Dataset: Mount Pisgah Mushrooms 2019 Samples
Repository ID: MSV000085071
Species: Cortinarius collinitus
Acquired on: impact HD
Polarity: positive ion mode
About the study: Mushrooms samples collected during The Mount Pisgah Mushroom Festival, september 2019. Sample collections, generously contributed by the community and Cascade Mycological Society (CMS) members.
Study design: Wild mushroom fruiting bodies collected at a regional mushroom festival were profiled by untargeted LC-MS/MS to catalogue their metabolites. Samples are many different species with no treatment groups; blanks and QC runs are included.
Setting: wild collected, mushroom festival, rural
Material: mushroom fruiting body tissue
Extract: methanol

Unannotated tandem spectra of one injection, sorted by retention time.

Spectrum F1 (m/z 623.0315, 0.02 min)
289.9292,5;290.9158,5;331.9438,10;351.9494,6;
353.9489,4;393.9639,19;413.9699,9;415.9652,12;
455.9854,17;457.9799,5;475.9890,20;477.9850,32;
540.0043,95;541.0043,8;558.0145,31;623.0317,100

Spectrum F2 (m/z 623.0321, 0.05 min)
289.9317,4;331.9449,10;351.9506,6;393.9631,19;
413.9692,11;415.9666,10;455.9831,15;457.9781,5;
475.9900,15;477.9838,29;478.9839,4;540.0039,93;
541.0105,10;558.0144,29;559.0201,4;623.0318,100

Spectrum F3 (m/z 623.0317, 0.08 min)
331.9451,10;351.9496,7;393.9624,16;413.9687,11;
415.9647,7;455.9836,14;457.9767,5;475.9898,19;
477.9847,35;540.0042,94;541.0065,8;558.0170,26;
623.0311,100

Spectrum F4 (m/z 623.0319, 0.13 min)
289.9298,4;331.9420,9;351.9501,7;393.9641,17;
413.9698,11;415.9665,11;455.9829,15;457.9760,4;
475.9911,15;477.9866,27;540.0038,83;541.0062,9;
558.0157,25;623.0318,100

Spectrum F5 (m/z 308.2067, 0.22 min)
84.0513,38;98.0678,22;128.0466,23;128.0809,7;
130.0617,19;168.0818,11;170.0961,7;194.0956,8;
212.1102,26;214.9496,7;218.9673,15;225.1052,17;
228.1066,9;230.1219,100;230.9562,8;231.1263,12;
240.9547,7;254.9309,12;258.9277,7;263.9338,10;
273.1287,8;274.1119,10

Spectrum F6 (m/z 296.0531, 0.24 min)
71.0411,4;84.9981,3;86.0667,30;104.0792,100;
105.0829,7;114.0745,3;116.0436,2;117.9803,5;
161.9733,28;163.9665,3;216.1084,3;236.9756,17;
296.0497,9

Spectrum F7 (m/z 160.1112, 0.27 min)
60.0482,5;83.0190,33;84.0206,4;84.0492,2;
101.0317,62;102.0369,4;160.1108,100

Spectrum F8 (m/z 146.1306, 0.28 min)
60.0474,8;84.0504,22;86.0288,11;86.0669,12;
146.1304,100

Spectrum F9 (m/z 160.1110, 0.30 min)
60.0476,4;70.0325,4;83.0190,30;101.0320,66;
160.1110,100

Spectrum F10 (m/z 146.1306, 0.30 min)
60.0481,6;69.0370,12;72.0493,30;84.0134,4;
84.0505,42;86.0307,12;86.0663,45;87.0138,3;
112.0847,15;128.1183,3;146.1309,100

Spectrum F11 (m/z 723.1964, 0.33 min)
381.0710,100;382.0745,16;383.0712,10

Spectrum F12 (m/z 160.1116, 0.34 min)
59.0160,3;60.0481,6;83.0191,42;98.0323,2;
101.0321,81;160.1119,100

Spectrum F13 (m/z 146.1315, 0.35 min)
67.0200,2;69.0036,4;69.0376,8;72.0497,9;
82.0356,5;83.0274,2;84.0148,37;84.0513,40;
85.0560,2;86.0304,41;86.0657,2;87.0158,16;
103.0279,4;104.0424,2;111.0295,4;117.0311,2;
127.0643,3;130.0225,4;146.1315,100

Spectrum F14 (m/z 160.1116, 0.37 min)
60.0483,11;70.0309,3;83.0197,55;98.0341,5;
101.0320,100;102.0365,6;103.0358,2;107.0335,2;
112.0584,2;160.1122,99

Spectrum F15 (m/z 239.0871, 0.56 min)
84.0147,59;92.0207,16;93.0054,3;102.0274,2;
110.0334,100;111.0369,5;120.0191,2;120.0552,4;
130.0254,9;132.0199,2;158.0383,11;175.0667,3;
176.0506,14;222.0590,4;237.1376,4

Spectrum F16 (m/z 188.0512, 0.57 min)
86.0670,4;91.0255,21;115.0283,34;116.0341,6;
117.0329,16;118.0393,100;119.0420,7;127.0303,3;
132.0574,2;141.0343,2;142.0420,26;143.0498,71;
144.0571,28;146.0371,35;147.0398,4;155.0383,5;
170.0392,9

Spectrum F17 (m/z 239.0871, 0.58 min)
84.0146,60;85.0183,2;92.0209,15;93.0052,3;
102.0276,2;110.0334,100;111.0367,4;120.0194,2;
120.0552,2;130.0257,8;132.0198,3;158.0387,9;
175.0663,3;176.0502,13;222.0607,3;237.1377,3

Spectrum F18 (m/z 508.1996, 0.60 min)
103.0267,4;120.0552,100;121.0585,11;131.0246,4;
149.0374,6;166.0653,83;167.0688,10

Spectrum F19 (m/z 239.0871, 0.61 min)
84.0145,61;85.0175,3;92.0205,17;93.0054,3;
102.0279,3;110.0334,100;111.0367,5;120.0185,3;
120.0551,3;130.0250,9;132.0205,2;148.0535,2;
158.0383,12;175.0663,4;176.0502,15;222.0600,4;
237.1371,3

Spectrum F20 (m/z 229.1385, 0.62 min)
69.0393,6;70.0334,55;71.0396,3;72.0491,20;
84.0155,2;84.0511,2;86.0669,86;87.0709,3;
110.0434,5;113.0444,2;113.0815,3;116.0444,100;
117.0498,5;120.0564,8;121.0571,4;129.0780,2;
142.0629,3;152.0853,2;156.0810,2;166.0637,2;
185.0508,2;229.1380,8

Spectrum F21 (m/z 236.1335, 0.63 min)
84.0147,47;84.9989,2;85.0166,2;87.0150,3;
92.0208,14;93.0049,3;105.0417,2;108.0184,2;
110.0336,87;111.0360,2;120.0554,6;130.0254,9;
132.0196,2;132.0558,4;144.0793,3;158.0378,9;
159.0437,2;175.0651,2;176.0499,14;222.0597,3;
236.1337,100

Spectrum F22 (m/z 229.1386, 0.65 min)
68.0174,2;69.0381,7;70.0338,68;71.0370,7;
72.0493,20;84.0510,2;84.9956,2;86.0672,77;
96.0530,2;98.0306,3;98.9472,3;110.0421,4;
113.0820,2;116.0452,100;117.0476,2;120.0557,3;
132.0767,3;141.0804,3;170.0431,2;175.0270,3;
196.0920,2;229.1369,8

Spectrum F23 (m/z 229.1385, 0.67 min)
69.0378,7;70.0335,72;72.0494,17;86.0672,73;
87.0691,3;98.9472,2;110.0438,3;113.0791,3;
114.0286,3;116.0445,100;117.0476,4;129.0748,2;
132.0776,3;141.0817,2;142.0640,3;183.0706,3;
183.1326,2;229.1383,9

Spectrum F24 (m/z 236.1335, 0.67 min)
75.0128,2;84.0149,20;84.0514,2;87.0153,4;
92.0210,7;103.0249,2;105.0424,3;110.0334,35;
117.0316,1;120.0549,11;130.0276,3;131.0453,2;
132.0211,1;132.0566,13;144.0777,2;158.0379,4;
162.0931,1;175.0658,1;176.0494,5;192.0840,3;
222.0577,1;236.1338,100

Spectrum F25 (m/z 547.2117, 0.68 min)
132.0782,2;144.0579,3;146.0374,12;159.0699,3;
188.0514,100;189.0546,13;203.1215,3;205.0793,21;
206.0825,4;365.0971,3

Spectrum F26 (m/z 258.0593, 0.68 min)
83.0305,21;84.0149,68;84.0507,26;86.0678,43;
98.9499,13;102.0271,9;104.0797,28;110.0414,11;
124.0139,100;124.9753,48;125.0192,9;128.0459,37;
129.0779,12;132.0780,38;140.0473,31;154.0628,11;
171.0427,77;184.0553,33;196.1203,21;197.1112,23;
214.1271,46;242.1352,16

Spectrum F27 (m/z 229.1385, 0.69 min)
69.0375,8;70.0336,80;71.0380,2;72.0494,20;
82.0350,2;84.0510,4;84.9985,3;86.0671,84;
87.0698,4;98.9479,4;110.0429,3;116.0443,100;
117.0467,3;132.0778,3;141.0804,2;142.0630,2;
156.0587,2;229.1383,7

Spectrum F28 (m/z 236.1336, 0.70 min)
75.0133,2;84.0151,7;84.0518,2;84.9971,1;
86.0672,1;87.0138,3;92.0228,2;103.0279,4;
105.0424,7;110.0338,9;117.0296,3;119.0469,2;
120.0551,15;130.0405,4;132.0567,23;133.0593,2;
144.0792,3;151.1004,2;159.0429,1;176.0509,1;
192.0825,6;236.1332,100

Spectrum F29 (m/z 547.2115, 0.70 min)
132.0779,2;144.0581,3;146.0375,12;159.0696,3;
188.0514,100;189.0547,14;203.1213,4;205.0792,22;
206.0821,3;365.0962,3

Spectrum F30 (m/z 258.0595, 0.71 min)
83.0311,15;84.0152,81;84.0511,20;86.0669,57;
104.0787,33;105.0432,11;110.0423,18;124.0149,100;
124.9746,61;127.9776,10;128.0453,62;132.0776,22;
140.0470,44;154.0647,15;155.0459,13;156.0529,11;
171.0419,87;184.0532,49;196.1176,19;197.1091,23;
214.1268,54;242.1322,15

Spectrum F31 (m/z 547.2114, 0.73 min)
144.0577,3;146.0370,14;159.0699,4;188.0515,100;
189.0551,13;203.1207,4;205.0789,22;206.0819,3;
365.0974,3

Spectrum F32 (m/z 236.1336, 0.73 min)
72.9957,1;84.0148,2;86.0667,1;87.0149,2;
98.9486,1;103.0274,4;105.0434,8;110.0361,2;
115.0280,1;117.0323,3;119.0479,3;120.0550,14;
130.0400,7;131.0475,2;132.0559,21;135.0569,2;
144.0779,3;151.1006,3;176.0495,2;190.1023,1;
192.0817,6;236.1335,100

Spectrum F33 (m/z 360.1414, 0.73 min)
70.0336,11;84.0506,18;84.9987,100;86.0663,19;
97.0002,47;99.0143,9;109.0024,22;110.0448,14;
115.0130,10;116.0445,17;120.0561,8;127.0144,68;
129.0779,36;130.0605,9;145.0270,79;146.0350,9;
158.9741,12;163.0380,27;166.0657,9;180.0682,9;
188.0521,33;188.9859,8

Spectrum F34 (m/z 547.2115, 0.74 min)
144.0574,3;146.0371,14;159.0698,4;188.0514,100;
189.0550,13;205.0792,20;206.0829,3;365.0973,3

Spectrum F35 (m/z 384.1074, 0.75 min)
136.0379,12;146.0366,4;162.0563,21;188.0459,13;
192.0329,14;206.0495,9;234.0466,13;235.0486,2;
252.0581,100;253.0605,11;384.1083,2

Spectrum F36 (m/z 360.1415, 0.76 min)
70.0327,9;81.0028,9;84.9984,100;86.0670,17;
97.0000,35;98.9463,9;99.0152,10;105.0435,8;
109.0022,23;110.0438,9;115.0138,10;120.0547,8;
127.0139,60;129.0776,27;145.0260,79;146.0350,16;
159.0708,11;163.0386,24;175.0986,12;188.0502,33;
243.0030,9;261.0170,9

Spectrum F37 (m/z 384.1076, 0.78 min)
136.0381,12;146.0368,4;162.0561,21;188.0429,13;
192.0329,13;206.0497,11;234.0461,16;252.0584,100;
253.0613,11;384.1070,4

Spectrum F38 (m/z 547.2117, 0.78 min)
144.0579,3;146.0373,14;159.0708,3;188.0515,100;
189.0546,15;205.0794,21;206.0827,4;365.0976,2

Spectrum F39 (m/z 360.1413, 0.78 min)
69.0010,7;84.0512,22;84.9990,100;86.0028,13;
86.0676,32;97.0007,37;99.0161,8;105.0442,9;
109.0019,28;110.0452,9;115.0128,12;116.0457,8;
127.0150,75;129.0783,15;145.0269,82;146.0365,26;
148.0362,7;158.0675,8;158.9761,7;163.0391,18;
188.0524,30;200.1111,8

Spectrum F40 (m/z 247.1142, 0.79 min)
84.0138,24;84.0513,29;86.0671,100;88.0110,42;
109.9972,47;110.0460,21;113.0083,20;113.0825,59;
116.0447,20;118.0398,34;119.0436,12;120.0526,16;
128.1198,14;129.0794,13;132.0784,30;141.0788,78;
143.0519,21;146.0383,29;156.0793,12;166.0651,13;
170.0394,16;201.1028,16

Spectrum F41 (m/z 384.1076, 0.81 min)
136.0381,12;144.0574,2;146.0373,6;148.0388,2;
162.0564,20;188.0475,22;189.0529,3;192.0334,13;
205.0802,2;206.0495,11;234.0465,15;252.0581,100;
253.0611,8;384.1051,3

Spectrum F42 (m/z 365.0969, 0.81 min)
110.0443,11;129.0775,8;130.0405,23;132.0565,16;
144.0577,40;146.0374,67;156.0585,33;168.0603,13;
170.0401,13;183.0719,16;188.0513,100;189.0554,8;
202.0664,10;203.0347,32;218.0486,11;229.0809,39;
258.0982,13;276.1099,11;281.1358,9;303.1230,8;
332.1030,20;365.0963,92

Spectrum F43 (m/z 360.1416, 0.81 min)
70.0333,23;84.0517,25;84.9985,91;86.0665,15;
91.0105,12;97.0006,69;109.0005,34;110.0436,23;
115.0125,17;116.0441,26;127.0141,86;129.0770,28;
145.0262,100;146.0361,25;158.0701,14;158.9730,15;
163.0394,24;175.0996,26;188.0518,50;200.1080,12;
200.9860,13;243.0016,16

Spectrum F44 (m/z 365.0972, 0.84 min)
110.0444,7;118.0384,7;130.0412,21;132.0566,11;
144.0579,27;146.0372,62;156.0590,28;168.0611,14;
170.0404,14;172.0394,9;183.0729,12;188.0514,100;
189.0554,11;203.0346,25;218.0476,11;229.0801,29;
258.0995,16;276.1096,11;281.1375,7;303.1200,9;
332.1031,22;365.0966,73

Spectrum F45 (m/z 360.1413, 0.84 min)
70.0327,13;72.0503,12;84.0511,21;84.9985,100;
86.0664,25;97.0001,32;109.0015,27;110.0440,16;
112.0618,12;115.0131,13;116.0458,16;127.0143,64;
129.0767,26;145.0268,76;146.0363,21;158.9739,12;
163.0398,19;175.0986,22;188.0509,58;219.0005,12;
243.0029,10;325.1649,15

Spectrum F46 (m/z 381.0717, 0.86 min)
84.0513,8;102.0273,5;110.0448,14;120.0553,11;
129.0782,11;136.0413,11;144.0602,9;146.0371,42;
147.0393,9;156.0547,6;159.0714,7;162.0573,14;
169.1107,6;188.0515,100;189.0535,6;205.0793,15;
213.1030,6;216.1050,7;217.1040,6;234.0476,11;
252.0580,46;255.0943,8

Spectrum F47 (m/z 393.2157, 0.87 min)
86.0671,8;116.0447,7;146.0372,7;150.0692,9;
164.0856,25;188.0514,27;194.0985,7;196.0789,8;
196.1147,9;198.0938,7;212.1114,26;216.1057,16;
230.1227,100;231.1259,12;231.1548,5;263.1597,7;
307.1528,24;309.1700,48;310.1729,9;339.1823,8;
355.1762,24;357.1928,13

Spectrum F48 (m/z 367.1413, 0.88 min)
118.0390,12;130.0403,23;132.0565,18;144.0572,33;
146.0376,71;147.0390,8;156.0580,34;168.0594,14;
170.0391,14;172.0418,9;183.0726,14;188.0516,100;
189.0550,9;203.0342,23;218.0493,15;229.0806,40;
230.0655,8;258.0970,15;276.1094,11;303.1201,8;
332.1020,26;365.0959,46

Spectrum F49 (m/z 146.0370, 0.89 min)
65.0075,2;77.0065,8;84.0149,2;86.0664,3;
89.0099,3;90.0177,4;91.0253,88;95.0196,3;
104.0223,5;105.0175,4;115.0281,17;116.0323,5;
117.0314,61;118.0392,42;119.0411,5;127.0297,3;
128.0248,10;129.0278,3;142.0422,5;143.0493,19;
144.0565,22;146.0373,100

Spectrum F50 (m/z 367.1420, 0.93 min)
118.0394,10;130.0401,28;132.0566,17;144.0574,37;
146.0372,73;147.0396,8;156.0586,28;168.0600,13;
170.0397,12;172.0385,9;183.0717,12;188.0511,100;
189.0534,12;202.0648,12;203.0344,17;218.0491,14;
229.0807,40;258.0978,14;276.1103,10;303.1228,11;
332.1021,25;365.0969,45

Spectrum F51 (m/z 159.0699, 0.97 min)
83.0206,3;90.0176,3;91.0233,6;98.0312,3;
98.9473,3;101.0330,3;102.0194,2;105.0407,7;
115.0283,76;116.0252,8;117.0321,100;118.0355,17;
130.0413,97;131.0443,15;132.0561,75;133.0594,5;
140.0262,12;141.0346,2;142.0419,36;143.0479,7;
157.0537,7;159.0694,18

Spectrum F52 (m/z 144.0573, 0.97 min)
65.0074,5;77.0073,4;89.0088,16;90.0168,8;
91.0251,98;92.0296,3;103.0269,6;104.0229,6;
105.0182,7;113.0046,3;115.0282,100;116.0344,22;
117.0324,73;118.0388,43;119.0429,3;127.0282,11;
128.0250,17;129.0312,6;140.0255,6;141.0328,7;
142.0411,30;144.0570,76

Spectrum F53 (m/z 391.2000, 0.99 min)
86.0666,8;116.0451,9;146.0374,6;150.0684,11;
164.0856,21;188.0513,20;194.0986,8;196.1142,5;
212.1105,21;216.1060,16;230.1224,100;231.1265,14;
242.0868,6;248.1332,6;263.1628,6;307.1531,31;
308.1552,5;309.1692,34;339.1821,6;355.1772,26;
357.1931,8;373.1865,5

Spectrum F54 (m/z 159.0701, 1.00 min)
89.0078,3;90.0200,3;91.0239,4;93.0298,4;
101.0292,2;103.0249,6;105.0161,3;105.0428,9;
115.0278,67;116.0242,10;117.0315,87;118.0369,6;
130.0406,100;131.0456,10;132.0568,70;133.0592,4;
140.0252,6;141.0321,3;142.0418,33;143.0478,11;
157.0542,6;159.0684,18

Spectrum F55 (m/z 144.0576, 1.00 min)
65.0063,5;77.0079,10;84.9309,2;89.0097,10;
90.0148,7;91.0254,75;92.0302,3;104.0227,4;
105.0167,5;115.0282,100;116.0314,18;117.0324,96;
118.0396,48;126.0195,3;127.0273,10;128.0258,16;
129.0282,4;134.0330,4;140.0242,3;141.0329,8;
142.0413,32;144.0572,81

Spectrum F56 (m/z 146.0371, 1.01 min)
65.0069,7;77.0071,11;84.0152,2;90.0175,4;
91.0254,98;92.0285,7;95.0200,2;103.0249,3;
104.0218,12;105.0195,5;115.0282,23;116.0331,11;
117.0318,69;118.0395,65;119.0429,4;127.0284,6;
128.0251,10;129.0346,3;142.0423,7;143.0499,32;
144.0565,33;146.0370,100

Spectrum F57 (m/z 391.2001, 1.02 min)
86.0671,7;116.0450,11;146.0365,7;150.0682,12;
164.0856,21;182.0982,5;188.0513,22;198.0935,7;
212.1112,19;213.1166,5;216.1064,14;230.1226,100;
231.1259,11;242.0872,5;248.1343,6;307.1534,27;
308.1581,6;309.1696,32;339.1800,7;355.1772,28;
357.1916,10;373.1881,6

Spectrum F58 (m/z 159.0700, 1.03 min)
83.0193,8;91.0250,7;101.0310,8;103.0262,4;
105.0175,5;105.0435,6;115.0274,61;116.0231,11;
117.0318,84;118.0393,14;130.0408,82;131.0432,16;
132.0213,3;132.0562,100;133.0593,8;140.0284,7;
141.0343,3;142.0413,29;143.0496,11;144.0538,5;
157.0534,7;159.0694,22

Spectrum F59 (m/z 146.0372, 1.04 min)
65.0066,5;77.0081,9;84.0151,3;89.0089,3;
90.0161,5;91.0255,95;92.0290,5;95.0207,5;
104.0218,6;105.0169,6;115.0277,23;116.0352,5;
117.0317,70;118.0391,69;119.0430,2;127.0298,4;
128.0245,13;129.0244,4;142.0422,5;143.0495,24;
144.0566,28;146.0367,100

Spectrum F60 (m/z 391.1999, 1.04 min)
86.0668,8;116.0449,10;146.0369,5;150.0690,9;
164.0861,17;182.0979,7;188.0510,15;194.0982,7;
198.0945,7;212.1110,21;216.1062,18;229.1391,8;
230.1231,100;231.1259,14;242.0862,7;248.1341,6;
307.1536,31;309.1686,32;339.1822,8;355.1776,26;
357.1932,8;373.1892,7
